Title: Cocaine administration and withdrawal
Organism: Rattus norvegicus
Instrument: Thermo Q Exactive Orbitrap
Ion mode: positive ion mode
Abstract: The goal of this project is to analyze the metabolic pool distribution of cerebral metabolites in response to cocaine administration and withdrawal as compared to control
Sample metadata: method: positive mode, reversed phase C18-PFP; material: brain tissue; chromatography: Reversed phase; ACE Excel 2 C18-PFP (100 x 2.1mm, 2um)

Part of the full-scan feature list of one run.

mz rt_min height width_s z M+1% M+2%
331.2 4.09 4.5e4 6 - - -
612.9 4.09 4.1e4 2 - - -
623.9 4.09 3.5e4 2 - - -
614.3 4.09 3.2e4 2 - - -
604.5 4.09 3.2e4 2 - - -
953.3 4.09 2.8e4 2 - - -
211.2 4.10 7.9e4 3 - - -
992.4 4.10 4.6e4 3 - - -
326.1 4.10 4.2e4 6 - - -
360.3 4.10 4.2e4 2 - - -
94.4 4.10 3.1e4 7 - - -
840.7 4.10 9.4e4 2 - - -
846.5 4.10 7.1e4 3 1 39 -
846.0 4.10 4.0e4 4 1 69 -
909.0 4.10 3.7e4 5 1 57 -
848.0 4.10 3.0e4 3 - - -
278.1 4.10 2.9e4 3 - - -
908.3 4.11 4.8e4 3 - - -
436.6 4.11 4.7e4 2 - - -
745.4 4.11 3.1e4 3 - - -
848.7 4.11 3.1e4 3 1 84 -
957.3 4.11 2.8e4 2 - - -
895.1 4.11 2.8e4 5 - - -
206.2 4.12 5.2e4 5 - - -
423.6 4.12 4.5e4 2 - - -
429.5 4.12 4.0e4 2 - - -
636.2 4.12 4.0e4 2 - - -
913.0 4.12 4.0e4 3 - - -
975.3 4.12 3.2e4 11 1 81 -
798.1 4.12 3.2e4 3 - - -
894.0 4.12 3.0e4 3 - - -
813.7 4.12 2.8e4 2 - - -
208.9 4.12 4.3e4 22 - - -
913.8 4.12 4.0e4 3 - - -
873.4 4.12 3.4e4 7 - - -
850.8 4.12 3.1e4 4 - - -
200.9 4.13 8.3e4 43 - - -
831.7 4.13 5.8e4 3 - - -
823.5 4.13 4.3e4 3 - - -
999.1 4.13 3.2e4 2 - - -
